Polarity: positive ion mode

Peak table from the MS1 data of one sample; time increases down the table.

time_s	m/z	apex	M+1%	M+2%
917	447.354	9.0e1	-	-
917	559.491	7.1e1	-	-
917	357.258	6.2e1	-	-
917	644.487	5.4e1	67	-
917	446.351	4.8e1	-	-
917	499.499	4.2e1	-	-
917	475.401	1.3e2	-	-
917	112.517	1.2e2	-	-
917	484.481	1.0e2	-	-
917	513.413	6.4e1	-	-
917	703.536	5.9e1	-	-
917	391.280	5.6e1	-	-
918	452.405	1.3e2	-	-
918	531.451	1.1e2	-	-
918	140.993	1.0e2	-	-
918	490.422	9.5e1	-	-
918	462.394	6.7e1	-	-
918	634.614	6.6e1	-	-
918	588.534	6.6e1	-	-
918	431.331	5.8e1	-	-
918	609.600	5.1e1	-	-
918	114.015	4.4e1	-	-
918	525.390	4.1e1	-	-
918	190.979	3.7e1	-	-
918	381.202	3.7e1	-	-
918	327.258	3.5e1	-	-
918	534.489	1.5e2	-	-
918	616.455	6.4e1	-	-
918	409.348	6.4e1	-	-
918	471.353	6.3e1	-	-
918	429.314	6.3e1	-	-
918	408.356	6.2e1	-	-
918	427.391	4.6e1	-	-
918	156.990	4.0e1	-	-
918	180.952	3.9e1	-	-
918	111.324	3.0e1	-	-
919	243.881	1.2e2	-	-
919	465.407	9.9e1	-	-
919	479.420	9.4e1	-	-
919	447.360	8.8e1	-	-
919	516.446	7.6e1	-	-
919	407.329	7.0e1	-	-
919	415.298	5.8e1	-	-
919	380.325	5.7e1	-	-
919	616.574	5.6e1	-	-
919	180.956	5.2e1	-	-
919	397.340	5.0e1	-	-
919	648.640	5.0e1	-	-
919	700.532	4.3e1	-	-
919	412.379	4.2e1	-	-
919	103.957	3.0e1	-	-
919	726.624	3.0e1	-	-
919	419.337	8.7e1	-	-
919	618.581	8.1e1	-	-
919	746.552	7.2e1	-	-
919	646.614	5.6e1	-	-
919	596.492	5.1e1	-	-
919	525.403	4.5e1	-	-
919	139.922	4.1e1	-	-
919	541.543	3.5e1	-	-
920	140.995	1.3e2	-	-
920	529.437	1.3e2	-	-
920	470.461	1.2e2	-	-
920	658.503	1.0e2	-	-
920	410.344	9.1e1	-	-
920	557.457	8.6e1	-	-
920	146.981	5.4e1	-	-
920	611.508	3.8e1	-	-
920	327.267	3.6e1	-	-
920	432.344	3.4e1	-	-
920	438.381	1.1e2	-	-
920	411.356	7.2e1	-	-
920	366.318	6.5e1	-	-
920	101.507	5.6e1	-	-
920	165.992	5.3e1	-	-
920	153.951	5.3e1	-	-
920	660.627	4.7e1	-	-
920	717.552	3.6e1	-	-
921	608.592	8.3e1	-	-
921	451.382	7.5e1	-	-
921	473.366	7.1e1	-	-
921	499.396	6.4e1	-	-
921	474.388	5.0e1	-	-
921	394.337	4.9e1	-	-
921	483.358	4.4e1	-	-
921	338.338	3.7e1	-	-
921	405.315	3.4e1	-	-
921	113.015	1.1e2	-	-
921	465.398	1.0e2	-	-
921	396.328	9.0e1	-	-
921	563.518	8.7e1	-	-
921	117.961	3.7e1	-	-
921	804.597	3.4e1	-	-
922	574.521	1.1e2	-	-
922	503.423	1.0e2	-	-
922	554.448	7.1e1	-	-
922	582.577	6.8e1	-	-
922	712.597	3.9e1	-	-
922	256.911	3.6e1	-	-
922	568.187	3.4e1	-	-
922	341.274	3.0e1	-	-
922	518.460	1.4e2	-	-
922	571.469	1.3e2	-	-
922	559.477	8.7e1	-	-
922	371.094	7.8e1	-	-
922	351.265	5.4e1	-	-
922	291.247	3.6e1	-	-
923	440.359	1.4e2	-	-
923	587.507	8.3e1	-	-
923	623.602	4.9e1	-	-
923	102.090	3.4e1	-	-
923	678.248	3.3e1	-	-
923	452.396	1.3e2	-	-
923	545.471	1.1e2	-	-
923	489.400	1.0e2	-	-
923	608.602	9.5e1	-	-
923	512.404	8.8e1	-	-
923	459.350	8.2e1	-	-
923	145.955	6.3e1	-	-
923	790.574	5.5e1	-	-
923	630.456	4.3e1	-	-
923	485.489	4.2e1	-	-
923	455.333	3.8e1	-	-
923	676.661	3.7e1	-	-
924	538.518	1.4e2	-	-
924	614.488	1.4e2	-	-
924	243.882	1.3e2	-	-
924	574.526	1.2e2	-	-
924	423.349	1.1e2	-	-
924	515.410	9.4e1	-	-
924	596.597	6.8e1	-	-
924	457.348	6.5e1	-	-
924	453.779	6.3e1	-	-
924	582.588	6.3e1	-	-
924	455.423	6.2e1	-	-
924	363.273	5.0e1	-	-
924	180.953	3.8e1	-	-
924	469.331	3.8e1	-	-
924	110.018	3.0e1	-	-
924	497.472	1.1e2	-	-
924	620.594	9.4e1	-	-
924	613.508	6.6e1	-	-
924	499.498	5.0e1	-	-
925	546.490	1.6e2	-	-
925	531.453	1.2e2	-	-
925	505.442	1.2e2	-	-
925	542.448	1.2e2	-	-
925	186.979	1.1e2	-	-
925	527.430	1.0e2	-	-
925	517.443	1.0e2	-	-
925	575.517	9.8e1	-	-
925	615.505	9.5e1	-	-
925	487.378	9.0e1	-	-
925	598.496	8.3e1	-	-
925	339.270	5.5e1	-	-
925	286.905	4.4e1	-	-
925	619.425	4.3e1	-	-
925	481.310	3.0e1	-	-
925	564.534	1.5e2	-	-
925	504.443	1.3e2	-	-
925	594.575	1.2e2	-	-
925	545.459	1.2e2	-	-
925	456.446	9.2e1	-	-
925	502.416	8.1e1	-	-
925	488.412	6.9e1	-	-
925	593.569	6.7e1	-	-
925	636.633	6.3e1	-	-
925	698.600	5.7e1	-	-
925	101.009	4.7e1	-	-
925	472.480	4.1e1	-	-
925	458.464	3.7e1	-	-
925	117.961	3.3e1	-	-
926	658.511	1.3e2	-	-
926	600.505	1.2e2	-	-
926	335.275	9.0e1	-	-
926	540.442	8.8e1	-	-
926	599.508	8.8e1	-	-
926	568.568	7.1e1	-	-
926	525.414	5.9e1	-	-
926	142.990	5.6e1	-	-
926	654.585	4.2e1	-	-
926	432.349	4.1e1	-	-
926	482.825	3.9e1	-	-
926	661.630	3.3e1	-	-
926	614.486	1.5e2	-	-
926	141.983	1.4e2	-	-
926	484.476	1.2e2	-	-
926	144.982	1.0e2	-	-
926	540.436	8.1e1	-	-
926	597.500	7.5e1	-	-
926	441.334	7.4e1	-	-
926	415.297	5.6e1	-	-
926	640.563	5.0e1	-	-
926	581.468	4.1e1	-	-
926	726.614	3.4e1	-	-
927	560.507	1.3e2	-	-
927	608.592	1.0e2	-	-
927	498.386	8.5e1	-	-
927	100.011	8.2e1	-	-
927	541.445	7.3e1	-	-
